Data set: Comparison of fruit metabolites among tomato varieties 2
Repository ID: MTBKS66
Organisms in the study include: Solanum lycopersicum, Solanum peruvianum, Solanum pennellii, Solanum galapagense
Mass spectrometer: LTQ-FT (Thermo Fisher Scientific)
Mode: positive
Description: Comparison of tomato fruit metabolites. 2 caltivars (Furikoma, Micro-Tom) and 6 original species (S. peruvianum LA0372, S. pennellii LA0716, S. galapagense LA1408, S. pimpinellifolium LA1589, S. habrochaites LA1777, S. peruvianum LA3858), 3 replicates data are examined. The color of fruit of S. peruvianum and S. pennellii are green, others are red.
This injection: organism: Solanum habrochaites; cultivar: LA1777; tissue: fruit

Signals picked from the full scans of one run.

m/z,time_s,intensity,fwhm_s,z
1114.556,61,1.4e4,42,-
1218.569,66,1.9e4,25,-
1103.709,66,1.5e4,30,-
818.396,66,5.9e3,22,-
1124.647,66,5.6e3,26,-
810.380,68,7.3e4,19,-
269.948,68,2.1e4,5,-
611.278,68,1.2e4,29,-
1218.515,68,6.7e3,26,-
610.244,68,5.4e3,17,-
378.031,69,7.4e3,8,-
311.002,71,7.3e4,15,1
265.954,71,7.3e4,17,-
376.041,71,6.1e4,22,-
540.615,71,4.0e4,8,3
553.602,71,3.4e4,11,-
415.450,71,1.4e4,16,-
830.402,71,1.3e4,9,-
553.253,71,1.0e4,9,3
269.810,71,9.9e3,20,-
821.412,71,9.5e3,19,-
539.622,71,9.3e3,44,-
359.747,71,8.8e3,20,-
1116.066,71,6.6e3,9,-
608.271,71,5.5e3,12,-
267.951,72,5.9e4,14,-
269.949,72,1.8e4,25,-
1218.582,72,1.3e4,12,-
1361.285,75,1.2e4,11,-
570.315,75,5.1e3,11,-
1361.769,78,1.0e4,16,-
818.898,78,8.0e3,16,-
1217.567,80,2.7e4,28,-
380.034,80,1.7e4,51,-
810.345,80,9.6e3,19,2
1102.666,80,8.2e3,9,-
1114.555,82,1.2e4,12,2
378.037,83,4.9e4,8,-
376.042,83,4.3e4,9,-
312.999,88,1.4e4,39,-
609.241,88,1.3e4,11,-
378.031,88,6.4e3,25,-
267.951,89,5.5e4,47,-
359.749,89,7.7e3,28,-
641.274,97,7.1e3,19,-
379.039,99,9.5e3,41,-
267.953,99,5.1e3,19,-
558.925,100,5.7e3,17,-
1218.565,102,1.7e4,8,1
810.345,102,1.1e4,31,-
1140.663,102,1.1e4,53,-
376.034,102,9.5e3,16,-
611.277,102,9.2e3,31,-
265.952,102,7.9e3,20,-
378.031,102,7.7e3,12,-
570.314,103,6.2e3,9,-
269.810,106,8.8e3,59,-
310.998,106,7.7e3,25,-
265.955,110,5.0e4,11,-
1217.512,111,8.5e3,8,-
215.848,111,8.5e3,17,-
415.700,111,6.9e3,19,-
1360.768,114,1.0e4,14,-
1080.566,114,7.9e3,25,-
810.970,114,4.9e3,17,-
311.998,116,9.3e3,23,-
378.031,116,8.7e3,14,-
553.264,117,3.1e4,45,-
818.896,119,5.7e3,14,-
309.005,121,5.2e4,31,-
269.813,121,8.4e3,19,-
558.588,121,7.6e3,30,-
359.746,121,7.4e3,8,-
812.402,121,5.6e3,16,-
307.998,122,6.6e4,44,-
311.002,122,5.4e4,26,-
611.278,122,1.0e4,12,-
819.920,122,8.4e3,8,-
1114.562,124,1.2e4,26,-
378.031,124,8.7e3,9,-
1125.694,124,8.5e3,48,-
378.040,124,6.0e3,8,-
269.948,127,1.6e4,17,-
313.993,127,1.2e4,36,-
267.952,128,5.1e4,11,-
810.382,130,4.8e4,11,2
1080.896,130,7.3e3,26,-
415.192,130,4.8e3,17,-
236.184,131,3.7e4,33,-
359.747,131,7.2e3,9,-
547.938,131,6.8e3,12,-
313.993,133,1.2e4,9,-
611.277,133,9.2e3,25,-
835.419,136,6.2e3,16,-
821.913,138,7.4e3,50,-
1217.510,138,7.2e3,17,-
378.031,139,8.3e3,17,-
539.618,141,9.6e3,58,-
625.280,142,9.2e3,107,-
359.749,142,6.8e3,12,-
641.274,147,7.0e3,23,-
811.388,149,1.8e4,19,-
818.396,149,7.7e3,20,-
547.938,149,7.6e3,11,-
811.887,149,6.1e3,11,-
236.184,150,3.7e4,19,-
810.938,150,3.2e4,20,-
1217.567,150,2.8e4,118,-
1124.690,150,2.4e4,226,-
1114.557,150,1.2e4,11,2
810.972,150,6.9e3,12,-
1102.710,152,4.6e4,208,-
553.253,152,1.2e4,33,-
311.002,155,5.7e4,36,-
1495.793,155,1.1e4,16,-
394.308,155,7.5e3,9,-
307.992,155,6.8e3,9,-
269.949,156,1.5e4,12,-
378.031,156,9.7e3,40,-
819.922,156,6.4e3,20,-
1139.661,158,1.5e4,68,-
268.955,158,6.7e3,16,-
821.411,159,8.6e3,28,-
611.277,163,9.5e3,17,-
267.951,164,7.7e4,22,-
311.002,164,6.4e4,9,-
553.264,164,4.1e4,51,3
540.614,164,3.6e4,16,3
570.327,164,3.3e4,82,-
269.948,164,2.0e4,19,-
609.242,164,1.9e4,8,1
810.953,164,1.8e4,9,2
811.439,164,1.8e4,43,-
415.199,164,1.7e4,19,-
380.034,164,1.7e4,51,-
1103.709,164,1.6e4,83,-
830.398,164,1.3e4,39,-
579.272,164,1.2e4,20,-
1102.666,164,1.0e4,39,-
309.001,164,9.4e3,9,-
810.847,164,9.3e3,62,-
379.040,164,9.0e3,40,-
265.951,164,8.0e3,26,-
570.316,164,6.6e3,34,-
415.450,166,1.6e4,11,-
1361.772,166,1.2e4,33,-
269.809,166,8.7e3,25,-
539.609,167,8.8e3,12,-
359.743,167,6.9e3,26,-
610.316,167,5.3e3,19,-
377.042,169,1.0e4,31,-
376.035,169,7.6e3,14,-
268.954,169,6.4e3,16,-
380.028,169,4.8e3,29,-
1219.573,170,8.4e3,39,-
223.382,172,5.4e3,16,-
236.185,177,3.8e4,8,-
608.270,177,6.2e3,40,-
376.042,180,4.1e4,17,-
309.006,180,3.8e4,12,-
818.898,181,5.9e3,26,-
313.993,183,1.2e4,16,-
1360.768,183,1.2e4,31,2
553.587,183,7.1e3,37,-
810.382,184,5.8e4,41,-
1218.575,184,2.1e4,88,-
611.278,184,9.9e3,33,-
570.316,184,5.0e3,25,-
539.620,186,1.1e4,47,-
539.626,186,9.7e3,11,-
215.849,186,6.6e3,20,-
265.954,187,5.6e4,14,1
834.915,187,1.5e4,30,-
819.922,187,6.3e3,11,-
312.002,187,6.2e3,17,-
1124.644,187,5.8e3,42,-
378.036,189,6.2e4,23,1
571.330,191,6.7e3,12,-
810.938,194,3.2e4,39,-
579.272,194,1.2e4,23,-
1123.643,194,6.5e3,30,-
1114.561,197,1.1e4,20,2
558.588,197,1.0e4,19,-
1125.695,197,1.0e4,22,-
1102.663,198,8.4e3,8,-
1139.673,201,1.0e4,19,-
541.284,201,6.9e3,14,-
811.885,201,4.8e3,20,-
811.390,203,1.5e4,13,-
819.922,203,9.3e3,14,-
359.748,203,8.9e3,44,-
309.988,203,5.8e3,95,-
1217.581,205,2.1e4,28,-
821.918,206,6.0e3,16,-
812.926,208,6.3e3,16,-
558.924,209,4.9e3,13,-
267.951,211,5.9e4,22,-
810.384,212,5.2e4,8,-
570.328,212,2.8e4,36,-
415.450,212,1.3e4,44,-
